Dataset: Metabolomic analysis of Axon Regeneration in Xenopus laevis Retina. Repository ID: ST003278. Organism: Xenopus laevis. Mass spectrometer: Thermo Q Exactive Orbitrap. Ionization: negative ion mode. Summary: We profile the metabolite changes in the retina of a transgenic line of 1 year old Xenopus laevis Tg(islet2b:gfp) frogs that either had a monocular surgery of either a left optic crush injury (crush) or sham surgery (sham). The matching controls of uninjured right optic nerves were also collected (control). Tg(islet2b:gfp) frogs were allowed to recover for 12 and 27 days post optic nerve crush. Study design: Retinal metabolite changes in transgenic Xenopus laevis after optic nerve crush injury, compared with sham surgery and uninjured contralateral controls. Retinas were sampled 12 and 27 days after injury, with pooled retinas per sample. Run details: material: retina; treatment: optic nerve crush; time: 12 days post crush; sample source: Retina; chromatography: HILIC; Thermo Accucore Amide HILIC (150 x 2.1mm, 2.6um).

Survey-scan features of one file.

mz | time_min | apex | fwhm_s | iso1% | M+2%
138.859 | 2.51 | 5.5e4 | 5 | - | -
84.950 | 2.51 | 5.3e4 | 4 | - | -
137.008 | 2.51 | 4.8e4 | 4 | - | -
248.961 | 2.51 | 4.0e4 | 4 | - | -
129.975 | 2.51 | 3.8e4 | 4 | - | -
159.869 | 2.51 | 3.4e4 | 9 | - | -
209.833 | 2.51 | 3.1e4 | 6 | - | -
189.931 | 2.51 | 3.1e4 | 4 | - | -
164.004 | 2.51 | 3.0e4 | 9 | - | -
170.870 | 2.51 | 2.5e4 | 4 | - | -
180.899 | 2.51 | 2.4e4 | 5 | - | -
135.970 | 2.51 | 2.3e4 | 7 | - | -
125.898 | 2.51 | 2.2e4 | 21 | - | -
316.948 | 2.51 | 1.9e4 | 4 | - | -
305.963 | 2.51 | 1.9e4 | 7 | - | -
307.961 | 2.51 | 1.7e4 | 6 | - | -
118.013 | 2.51 | 1.7e4 | 4 | - | -
105.018 | 2.51 | 1.7e4 | 4 | - | -
214.880 | 2.51 | 1.6e4 | 4 | - | -
224.803 | 2.51 | 1.5e4 | 9 | - | -
146.938 | 2.51 | 1.3e4 | 7 | - | -
196.947 | 2.51 | 1.3e4 | 5 | - | -
273.827 | 2.51 | 1.3e4 | 8 | - | -
172.867 | 2.51 | 1.3e4 | 5 | - | -
264.935 | 2.51 | 1.3e4 | 6 | - | -
191.855 | 2.51 | 1.2e4 | 6 | - | -
275.824 | 2.51 | 1.2e4 | 8 | - | -
208.786 | 2.51 | 1.0e4 | 7 | - | -
170.943 | 2.51 | 9.8e3 | 5 | - | -
288.088 | 2.51 | 9.4e3 | 5 | - | -
384.936 | 2.51 | 9.3e3 | 4 | - | -
104.953 | 2.51 | 8.6e3 | 4 | - | -
215.868 | 2.51 | 8.2e3 | 4 | - | -
339.200 | 2.51 | 7.9e3 | 4 | - | -
314.729 | 2.51 | 7.9e3 | 8 | - | -
179.902 | 2.51 | 7.4e3 | 12 | - | -
197.963 | 2.51 | 7.4e3 | 6 | - | -
182.896 | 2.51 | 7.3e3 | 7 | - | -
221.852 | 2.51 | 7.0e3 | 6 | - | -
197.889 | 2.51 | 6.6e3 | 4 | - | -
332.922 | 2.51 | 6.5e3 | 6 | - | -
203.844 | 2.51 | 5.6e3 | 6 | - | -
219.855 | 2.51 | 5.5e3 | 8 | - | -
236.081 | 2.51 | 5.1e3 | 7 | - | -
130.956 | 2.51 | 5.0e3 | 9 | - | -
87.717 | 2.51 | 4.6e3 | 6 | - | -
277.821 | 2.51 | 4.2e3 | 8 | - | -
249.942 | 2.51 | 4.1e3 | 10 | - | -
179.840 | 2.51 | 4.0e3 | 13 | - | -
118.930 | 2.51 | 4.0e3 | 4 | - | -
75.007 | 2.51 | 3.9e3 | 8 | - | -
194.924 | 2.51 | 3.9e3 | 5 | - | -
423.223 | 2.51 | 3.8e3 | 7 | - | -
217.865 | 2.51 | 3.5e3 | 8 | - | -
349.913 | 2.51 | 3.3e3 | 6 | - | -
313.736 | 2.51 | 3.1e3 | 6 | - | -
353.076 | 2.51 | 2.9e3 | 6 | - | -
139.001 | 2.52 | 5.5e4 | 4 | - | -
172.109 | 2.52 | 7.0e3 | 8 | - | -
286.089 | 2.52 | 5.8e3 | 12 | - | -
286.741 | 2.52 | 3.1e3 | 7 | - | -
189.857 | 2.54 | 5.0e4 | 10 | - | -
172.091 | 2.54 | 2.7e4 | 10 | - | -
197.802 | 2.54 | 1.3e4 | 9 | - | -
323.014 | 2.54 | 3.8e3 | 20 | - | -
145.050 | 2.54 | 3.2e3 | 12 | - | -
173.084 | 2.56 | 3.9e4 | 6 | - | -
105.959 | 2.58 | 1.4e4 | 12 | - | -
187.860 | 2.61 | 4.1e4 | 9 | - | -
135.970 | 2.61 | 2.2e4 | 4 | - | -
156.056 | 2.61 | 1.8e4 | 9 | - | -
197.803 | 2.61 | 1.6e4 | 14 | - | -
84.989 | 2.61 | 4.4e3 | 92 | - | -
113.988 | 2.63 | 6.2e4 | 5 | - | -
172.083 | 2.63 | 2.8e4 | 12 | - | -
224.999 | 2.63 | 3.2e3 | 7 | - | -
84.950 | 2.70 | 4.6e4 | 10 | - | -
194.988 | 2.70 | 2.8e4 | 9 | 7 | -
190.928 | 2.72 | 4.8e4 | 7 | - | -
107.993 | 2.72 | 3.8e4 | 8 | - | -
181.036 | 2.72 | 2.8e4 | 5 | - | -
156.056 | 2.72 | 1.7e4 | 6 | - | -
105.959 | 2.72 | 1.2e4 | 7 | - | -
159.868 | 2.72 | 7.3e3 | 4 | - | -
195.816 | 2.72 | 6.8e3 | 18 | - | -
387.026 | 2.72 | 4.5e3 | 32 | - | -
172.076 | 2.72 | 3.5e3 | 5 | - | -
113.016 | 2.72 | 3.2e3 | 4 | - | -
112.996 | 2.72 | 2.9e3 | 18 | - | -
139.001 | 2.73 | 4.2e4 | 14 | - | -
126.921 | 2.73 | 6.8e3 | 6 | - | -
192.928 | 2.73 | 6.0e3 | 12 | - | -
217.865 | 2.73 | 3.6e3 | 4 | - | -
112.972 | 2.73 | 3.1e3 | 18 | - | -
789.466 | 2.73 | 2.7e3 | 13 | - | -
181.036 | 2.82 | 3.1e4 | 6 | - | -
203.018 | 2.82 | 4.2e3 | 14 | - | -
144.991 | 2.84 | 5.3e4 | 23 | - | -
189.857 | 2.84 | 3.5e4 | 6 | - | -
172.063 | 2.84 | 5.0e3 | 19 | - | -
180.989 | 2.86 | 8.1e3 | 94 | - | -
345.983 | 2.86 | 3.7e3 | 27 | - | -
183.920 | 2.86 | 3.1e3 | 16 | - | -
328.128 | 2.87 | 6.2e4 | 12 | - | -
139.001 | 2.87 | 6.1e4 | 7 | - | -
172.083 | 2.87 | 5.8e4 | 6 | - | -
136.861 | 2.87 | 5.7e4 | 9 | - | -
180.899 | 2.87 | 5.2e4 | 5 | - | -
181.036 | 2.87 | 5.2e4 | 8 | - | -
135.970 | 2.87 | 5.0e4 | 8 | - | -
336.078 | 2.87 | 4.7e4 | 24 | - | -
300.097 | 2.87 | 4.4e4 | 6 | - | -
178.815 | 2.87 | 4.1e4 | 12 | - | -
194.988 | 2.87 | 4.0e4 | 14 | - | -
170.870 | 2.87 | 3.8e4 | 9 | - | -
178.977 | 2.87 | 3.5e4 | 25 | - | -
206.012 | 2.87 | 3.3e4 | 26 | 7 | -
259.816 | 2.87 | 3.3e4 | 5 | - | -
156.056 | 2.87 | 3.1e4 | 8 | - | -
164.004 | 2.87 | 3.1e4 | 14 | - | -
172.090 | 2.87 | 2.9e4 | 10 | 14 | -
155.970 | 2.87 | 2.9e4 | 9 | - | -
146.938 | 2.87 | 2.6e4 | 6 | - | -
172.867 | 2.87 | 2.4e4 | 10 | - | -
138.859 | 2.87 | 2.4e4 | 8 | - | -
191.000 | 2.87 | 2.4e4 | 26 | - | -
171.007 | 2.87 | 2.3e4 | 6 | - | -
197.802 | 2.87 | 2.3e4 | 5 | - | -
298.097 | 2.87 | 2.1e4 | 12 | - | -
129.975 | 2.87 | 2.0e4 | 12 | - | -
259.001 | 2.87 | 1.9e4 | 82 | - | -
352.073 | 2.87 | 1.9e4 | 13 | - | -
161.841 | 2.87 | 1.8e4 | 5 | - | -
166.832 | 2.87 | 1.7e4 | 8 | - | -
231.071 | 2.87 | 1.6e4 | 18 | - | -
105.959 | 2.87 | 1.6e4 | 17 | - | -
159.869 | 2.87 | 1.6e4 | 9 | - | -
316.948 | 2.87 | 1.5e4 | 10 | - | -
182.896 | 2.87 | 1.5e4 | 10 | - | -
195.805 | 2.87 | 1.4e4 | 7 | - | -
277.131 | 2.87 | 1.3e4 | 10 | - | -
288.088 | 2.87 | 1.3e4 | 7 | - | -
191.855 | 2.87 | 1.3e4 | 4 | - | -
173.094 | 2.87 | 1.2e4 | 13 | - | -
117.018 | 2.87 | 1.2e4 | 41 | - | -
146.965 | 2.87 | 1.2e4 | 5 | - | -
102.956 | 2.87 | 1.1e4 | 8 | - | -
249.099 | 2.87 | 1.1e4 | 12 | - | -
157.967 | 2.87 | 1.1e4 | 4 | - | -
188.933 | 2.87 | 1.1e4 | 5 | - | -
206.789 | 2.87 | 9.9e3 | 5 | - | -
432.097 | 2.87 | 9.9e3 | 12 | - | -
199.799 | 2.87 | 9.0e3 | 6 | - | -
126.880 | 2.87 | 9.0e3 | 5 | - | -
145.941 | 2.87 | 9.0e3 | 5 | - | -
265.851 | 2.87 | 8.6e3 | 5 | - | -
218.103 | 2.87 | 8.5e3 | 9 | - | -
265.148 | 2.87 | 8.1e3 | 44 | - | -
124.923 | 2.87 | 8.0e3 | 8 | - | -
172.096 | 2.87 | 7.8e3 | 7 | - | -
215.868 | 2.87 | 7.6e3 | 7 | - | -
203.844 | 2.87 | 7.2e3 | 9 | - | -
518.075 | 2.87 | 7.2e3 | 12 | - | -
126.904 | 2.87 | 7.1e3 | 19 | - | -
256.822 | 2.87 | 6.8e3 | 8 | - | -
171.870 | 2.87 | 6.4e3 | 28 | - | -
218.087 | 2.87 | 6.3e3 | 6 | - | -
197.889 | 2.87 | 6.3e3 | 7 | - | -
159.844 | 2.87 | 6.2e3 | 9 | - | -
289.068 | 2.87 | 6.2e3 | 6 | - | -
208.786 | 2.87 | 6.0e3 | 13 | - | -
258.916 | 2.87 | 5.8e3 | 13 | - | -
157.862 | 2.87 | 5.7e3 | 6 | - | -
167.931 | 2.87 | 5.3e3 | 12 | - | -
159.859 | 2.87 | 5.2e3 | 7 | - | -
117.055 | 2.87 | 4.8e3 | 9 | - | -
131.034 | 2.87 | 4.7e3 | 25 | - | -
111.019 | 2.87 | 4.4e3 | 14 | - | -
248.887 | 2.87 | 4.3e3 | 5 | - | -
277.821 | 2.87 | 4.2e3 | 6 | - | -
71.520 | 2.87 | 3.9e3 | 29 | - | -
272.062 | 2.87 | 3.8e3 | 9 | - | -
267.848 | 2.87 | 3.7e3 | 8 | - | -
140.912 | 2.87 | 3.7e3 | 10 | - | -
188.861 | 2.87 | 3.7e3 | 13 | - | -
150.002 | 2.87 | 3.6e3 | 16 | - | -
309.067 | 2.87 | 3.6e3 | 10 | - | -
144.056 | 2.87 | 3.2e3 | 9 | - | -
258.054 | 2.87 | 3.1e3 | 12 | - | -
87.717 | 2.87 | 3.1e3 | 7 | - | -
251.115 | 2.87 | 3.1e3 | 8 | - | -
219.845 | 2.87 | 3.0e3 | 15 | - | -
227.894 | 2.87 | 3.0e3 | 7 | - | -
182.022 | 2.87 | 2.9e3 | 8 | - | -
248.973 | 2.87 | 2.9e3 | 13 | - | -
459.177 | 2.87 | 2.8e3 | 23 | - | -
107.993 | 2.89 | 3.8e4 | 10 | - | -
105.018 | 2.91 | 1.8e4 | 6 | - | -
119.946 | 2.91 | 6.3e3 | 10 | - | -
384.936 | 2.91 | 4.8e3 | 10 | - | -
